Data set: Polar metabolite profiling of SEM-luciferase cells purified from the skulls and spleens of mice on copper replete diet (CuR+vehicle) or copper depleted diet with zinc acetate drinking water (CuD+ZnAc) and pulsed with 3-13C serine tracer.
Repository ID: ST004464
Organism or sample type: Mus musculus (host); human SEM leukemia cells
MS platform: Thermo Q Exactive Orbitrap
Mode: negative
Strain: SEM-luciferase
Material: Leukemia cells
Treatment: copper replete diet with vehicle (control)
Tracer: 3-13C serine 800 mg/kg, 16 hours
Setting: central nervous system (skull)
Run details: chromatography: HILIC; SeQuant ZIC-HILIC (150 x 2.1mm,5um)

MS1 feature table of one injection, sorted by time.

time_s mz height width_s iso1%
413 503.006 4.6e5 14 -
413 337.332 4.2e5 52 -
413 382.053 4.1e5 15 -
413 201.052 4.0e5 15 -
413 481.025 2.9e5 14 -
415 318.988 2.6e6 18 12
415 349.040 1.5e6 18 -
415 135.024 1.4e6 6 -
415 431.059 9.6e5 16 -
415 380.053 7.8e5 20 -
415 189.022 7.7e5 10 -
415 641.019 6.0e5 30 -
415 198.986 5.4e5 55 -
415 199.171 4.8e5 54 -
415 313.024 4.6e5 15 -
415 513.077 4.4e5 12 -
415 96.009 3.9e5 86 -
415 329.074 3.0e5 14 -
415 135.039 2.9e5 10 -
415 271.068 2.5e5 10 -
415 128.010 2.1e5 10 -
416 157.012 1.5e6 20 -
416 338.079 9.5e5 20 -
416 291.054 9.1e5 25 -
416 305.025 7.0e5 17 -
416 163.020 6.2e5 22 -
416 536.047 5.5e5 26 -
416 342.981 3.9e5 20 -
416 457.053 3.7e5 8 -
416 142.051 3.3e5 21 -
416 140.036 2.4e5 8 -
417 102.056 3.0e6 7 -
417 174.013 2.4e6 43 21
417 263.059 1.9e6 22 -
417 185.969 1.1e6 21 -
417 563.044 1.1e6 12 -
417 249.043 9.7e5 21 -
417 341.020 8.4e5 12 -
417 380.066 7.8e5 22 -
417 403.064 7.6e5 15 -
417 154.963 6.7e5 18 -
417 352.058 6.0e5 40 -
417 78.959 5.0e5 14 -
417 373.064 3.7e5 24 -
417 161.046 3.5e5 26 -
417 74.007 3.2e5 13 -
417 163.081 2.7e5 14 -
417 350.055 2.4e5 7 -
418 317.996 3.0e6 18 15
418 353.055 1.8e6 36 14
418 338.974 1.3e6 23 -
418 244.028 7.5e5 29 -
418 357.069 4.7e5 32 -
418 156.002 4.3e5 46 -
418 269.132 4.1e5 66 -
418 495.081 3.9e5 32 -
418 108.992 3.8e5 26 -
418 585.025 3.2e5 12 -
418 459.054 3.0e5 9 -
418 379.090 2.9e5 41 -
418 275.003 2.7e5 21 -
418 168.078 2.6e5 10 -
419 365.994 2.8e6 23 14
419 308.068 2.8e6 30 -
419 135.035 1.2e6 25 -
419 86.025 4.2e5 51 -
419 73.030 3.8e5 107 -
419 151.994 3.4e5 69 -
419 352.070 2.9e5 18 -
419 127.898 1.9e5 13 -
420 128.983 1.0e6 21 -
420 137.941 7.5e5 72 -
420 125.901 3.9e5 14 -
420 449.076 3.2e5 33 -
420 245.982 3.1e5 12 -
422 321.046 1.8e6 22 -
422 108.000 4.7e5 35 -
422 134.989 4.2e5 14 -
422 171.007 3.7e5 26 -
422 243.031 2.9e5 15 -
422 381.032 2.7e5 13 -
422 366.058 1.7e5 8 -
423 76.970 8.9e5 41 -
423 377.035 5.9e5 13 -
423 252.055 4.1e5 20 -
423 163.015 3.1e5 8 -
423 361.040 2.9e5 18 -
423 233.048 2.1e5 18 -
424 135.025 1.2e6 24 -
424 166.055 1.2e6 25 -
424 135.026 1.2e6 14 -
424 95.980 6.6e5 55 -
424 130.051 3.8e5 35 -
425 325.096 5.3e5 22 -
426 115.004 3.3e6 10 -
426 163.033 6.0e5 23 -
426 366.972 4.1e5 14 -
426 171.103 3.7e5 52 -
426 129.092 2.3e5 9 -
427 353.091 6.3e5 21 -
427 331.029 4.7e5 29 -
427 114.031 3.4e5 16 -
428 217.036 3.7e5 21 -
428 350.055 2.7e5 5 -
428 118.015 2.6e5 14 -
430 114.020 2.1e5 6 -
431 664.120 4.9e5 10 -
431 257.031 3.2e5 18 -
431 101.061 3.0e5 7 -
431 105.008 2.3e5 8 -
432 294.992 2.1e6 31 -
432 192.989 1.5e6 14 -
432 298.988 9.7e5 13 -
432 220.984 9.4e5 15 -
432 128.011 3.0e5 12 -
433 288.998 2.4e6 32 -
433 213.982 2.2e6 70 -
433 296.989 1.4e6 30 -
433 232.984 8.8e5 13 -
433 330.062 5.6e5 24 -
433 333.045 3.8e5 24 -
433 347.955 3.4e5 7 -
433 435.080 1.9e5 5 -
434 98.967 3.7e6 7 -
434 303.003 1.1e6 15 -
434 421.078 8.2e5 15 -
434 290.993 7.5e5 12 -
434 275.048 7.0e5 14 -
434 343.053 5.8e5 15 -
434 222.982 4.2e5 15 -
434 134.895 4.2e5 13 -
434 160.026 3.6e5 22 -
434 393.050 3.3e5 18 -
435 157.037 2.5e6 21 -
435 217.049 1.7e6 16 -
435 323.044 6.9e5 17 -
435 219.046 6.0e5 17 -
435 340.062 5.3e5 21 -
435 391.070 4.6e5 31 -
435 204.971 3.0e5 7 -
437 311.063 1.6e6 15 -
437 158.994 1.2e6 17 -
437 202.974 8.0e5 10 -
437 145.034 4.7e5 8 -
437 317.016 4.2e5 18 -
437 346.057 4.0e5 9 -
437 305.000 3.6e5 13 -
437 74.962 2.7e5 13 -
437 250.029 2.6e5 12 -
438 363.076 3.1e5 23 -
438 331.047 3.1e5 9 -
439 106.041 2.3e6 9 -
439 318.052 1.5e6 9 -
439 134.866 1.5e6 25 -
439 189.005 1.5e6 32 -
439 133.015 1.3e6 47 -
439 288.042 1.2e6 9 -
439 319.032 1.0e6 23 -
439 136.863 8.5e5 14 -
439 305.016 6.7e5 26 -
439 335.027 5.7e5 17 -
439 351.039 5.2e5 14 -
439 246.020 3.9e5 10 -
439 334.059 3.1e5 23 -
440 289.038 4.2e6 14 10
440 132.868 2.4e6 29 -
440 305.033 8.4e5 10 -
440 257.037 8.3e5 38 -
440 346.048 3.8e5 16 -
440 794.552 2.8e5 11 -
441 175.017 2.4e6 8 -
441 144.967 2.1e6 10 -
441 175.015 1.2e6 13 -
441 316.037 4.3e5 13 -
441 86.001 3.7e5 14 -
442 317.033 1.6e6 20 -
442 246.058 1.3e6 38 -
442 187.025 4.2e5 13 -
442 130.999 2.6e5 11 -
443 189.089 7.6e5 16 -
443 172.831 7.0e5 13 -
446 347.044 1.7e6 28 -
446 145.028 1.4e6 31 -
446 160.992 1.2e6 23 -
447 71.014 3.9e6 13 -
447 179.057 2.7e6 11 -
447 249.062 6.6e5 11 -
447 108.902 5.5e5 23 -
447 303.050 5.2e5 17 -
448 290.089 1.9e6 10 -
448 326.066 1.4e6 8 -
448 285.026 7.1e5 31 -
448 385.064 6.4e5 24 -
448 253.057 6.3e5 7 -
448 248.055 6.1e5 17 -
449 219.052 3.3e6 34 -
449 196.986 1.7e6 22 -
449 88.988 9.2e5 34 -
449 145.045 7.0e5 10 -
450 94.925 3.3e6 34 -
450 147.021 1.9e6 23 -
450 345.028 1.7e6 26 -
450 144.983 6.2e5 6 -
450 393.050 5.2e5 8 -
451 148.022 1.3e6 18 -
451 246.021 6.9e5 23 -
453 144.007 4.0e6 31 -
453 145.024 2.5e6 19 -
453 329.033 2.4e6 16 -
453 86.001 8.2e5 21 -
453 245.038 6.7e5 9 -
453 140.976 5.0e5 16 -
454 216.994 3.4e6 18 -
454 145.005 2.8e6 19 -
454 200.021 1.0e6 31 -
454 217.030 1.0e6 26 -
454 222.992 9.3e5 18 -
455 247.047 2.0e6 26 -
455 100.988 3.7e5 13 -
456 375.039 3.2e6 22 -
456 70.946 1.1e6 15 -
456 198.983 9.5e5 13 -
456 168.025 9.2e5 17 -
456 313.034 5.7e5 34 -
456 142.973 5.5e5 14 -
457 88.041 2.6e6 13 -
457 166.039 1.3e6 16 -
457 374.043 1.0e6 17 -
457 178.976 9.2e5 19 -
458 145.063 3.1e6 17 -
458 130.051 2.7e6 32 -
458 154.028 6.3e5 15 -
458 74.940 5.5e5 17 -
459 130.062 3.7e6 17 -
459 183.007 3.0e6 40 -
459 277.057 2.3e6 39 -
459 166.028 1.2e6 16 -
461 278.999 3.3e6 25 -
461 201.022 2.6e6 10 -
461 72.943 1.6e6 22 -
461 170.834 1.6e6 9 -
461 152.996 1.0e6 41 -
461 187.025 9.8e5 10 -
461 185.004 9.8e5 36 -
461 145.031 8.8e5 7 -
461 168.837 8.6e5 30 -
461 237.062 8.6e5 18 -
461 392.037 5.3e5 22 -
462 112.988 4.1e6 31 -
462 215.033 2.6e6 31 -
462 144.969 2.4e6 6 -
462 117.020 2.1e6 115 -
462 124.988 1.8e6 11 -
462 228.010 1.8e6 53 -
462 148.034 1.1e6 24 -
462 278.003 9.7e5 16 -
462 379.070 9.4e5 23 -
462 395.065 8.1e5 16 -
462 562.956 8.0e5 15 -
462 199.025 7.6e5 5 -
462 96.922 7.0e5 10 -
462 200.025 6.2e5 9 -
462 112.012 6.0e5 13 -
463 233.078 4.1e6 11 -
463 215.068 3.0e6 9 -
463 123.062 2.0e6 14 -
463 244.024 1.6e6 17 -
463 275.042 1.5e6 13 -
463 439.150 1.1e6 13 -
463 217.036 1.1e6 11 -
463 201.018 1.0e6 22 -
463 172.831 8.6e5 7 -
463 262.066 7.3e5 7 -
463 288.971 6.0e5 15 -
463 100.012 5.5e5 34 -
463 367.071 5.5e5 16 -
463 331.046 5.4e5 15 -
464 163.074 3.2e6 13 -
464 197.808 2.3e6 23 -
464 288.998 1.9e6 14 -
464 160.842 1.9e6 13 -
464 364.058 1.8e6 16 -
464 321.967 1.7e6 13 -
464 235.047 1.6e6 17 -
464 199.805 1.4e6 25 -
464 215.057 1.2e6 15 -
464 155.035 1.1e6 14 -
464 336.063 9.5e5 11 -
464 305.053 9.3e5 15 -
464 206.031 8.9e5 34 -
464 245.008 7.9e5 23 -
464 290.993 7.1e5 8 -
464 549.176 6.4e5 18 -
464 323.964 6.1e5 11 -
464 153.020 5.7e5 18 -
464 265.038 5.3e5 7 -
465 92.928 4.1e6 34 -
465 162.840 2.3e6 11 -
465 195.811 2.2e6 17 -
465 218.031 1.7e6 29 -
465 212.999 1.5e6 10 -
465 383.048 1.5e6 30 -
465 229.001 1.3e6 36 -
465 397.965 1.3e6 17 -
465 178.033 1.2e6 17 -
465 396.973 9.6e5 11 -
465 263.042 9.3e5 15 -
465 201.052 8.8e5 6 -
465 578.951 8.7e5 18 -
465 108.902 7.5e5 8 -
465 74.025 7.0e5 19 -
465 358.047 6.1e5 7 -
465 350.032 5.6e5 11 -
465 72.009 5.2e5 11 -
466 286.001 3.4e6 11 -
466 371.085 2.6e6 11 -
466 174.041 1.4e6 17 -
466 354.058 6.4e5 18 -
466 254.079 5.6e5 18 -
466 136.863 5.2e5 13 -
467 337.059 3.3e6 14 12
467 139.985 3.0e6 22 -
467 357.069 2.7e6 9 24
467 422.145 2.6e6 7 -
467 588.177 1.6e6 10 -
467 368.090 1.4e6 9 -
467 165.048 1.4e6 6 -
467 308.068 1.4e6 11 -
467 294.992 1.3e6 9 -
467 233.067 1.1e6 15 -
467 409.100 9.3e5 25 -
467 448.124 7.6e5 9 -
467 322.051 5.1e5 10 -
467 123.009 3.0e5 14 -
467 198.005 3.0e5 13 -
469 125.025 1.4e6 16 -
469 223.000 1.3e6 7 -
469 310.068 5.5e5 7 -
470 129.039 7.5e5 49 -
470 451.092 4.6e5 7 -
470 321.002 4.6e5 21 -
470 275.093 4.5e5 14 -
470 166.015 3.5e5 14 -
470 140.983 2.7e5 11 -
471 334.077 3.8e6 27 -
471 318.097 3.1e6 14 12
471 563.951 2.9e6 18 27
471 432.130 2.4e6 16 -
471 151.004 1.3e6 11 -
471 197.022 1.1e6 14 -
471 281.471 8.9e5 16 -
471 403.019 8.1e5 10 -
471 369.029 7.1e5 9 -
471 513.096 6.1e5 8 -
471 276.988 5.9e5 29 -
471 292.973 5.2e5 9 -
471 213.999 4.6e5 9 -
471 141.981 3.8e5 6 -
471 187.062 3.6e5 11 -
471 260.993 2.9e5 10 -
472 448.021 1.7e6 14 -
472 285.990 1.5e6 19 -
472 256.096 1.4e6 13 -
472 663.154 1.1e6 15 38
472 277.975 8.9e5 8 -
472 167.005 8.0e5 13 -
472 422.041 5.9e5 13 -
472 152.036 5.0e5 6 -
472 297.884 4.8e5 15 -
472 226.049 3.6e5 9 -
472 137.036 2.8e5 15 -
473 331.556 1.3e6 7 -
473 166.999 6.2e5 8 -
473 363.056 5.0e5 16 -
473 331.099 3.1e5 10 -
474 138.015 3.0e6 13 -
474 512.993 2.4e6 8 -
474 121.012 2.4e6 11 -
474 165.002 2.0e6 13 -
474 430.010 1.8e6 13 17
474 293.967 1.3e6 14 -
474 245.039 1.0e6 26 -
474 382.966 7.1e5 29 -
474 178.992 6.4e5 26 -
474 320.966 5.3e5 14 -
474 92.048 5.2e5 13 -
474 187.098 5.0e5 15 -
474 685.138 4.3e5 10 -
474 394.993 4.3e5 7 -
474 291.073 4.2e5 9 -
474 202.030 4.1e5 9 -
474 229.036 3.7e5 9 -
474 439.091 3.5e5 9 -
474 495.081 3.4e5 10 -
475 249.026 3.5e6 26 -
475 137.007 3.0e6 10 -
475 273.093 1.5e6 25 -
475 283.265 1.1e6 16 -
475 529.087 7.8e5 14 -
475 139.023 7.3e5 15 -
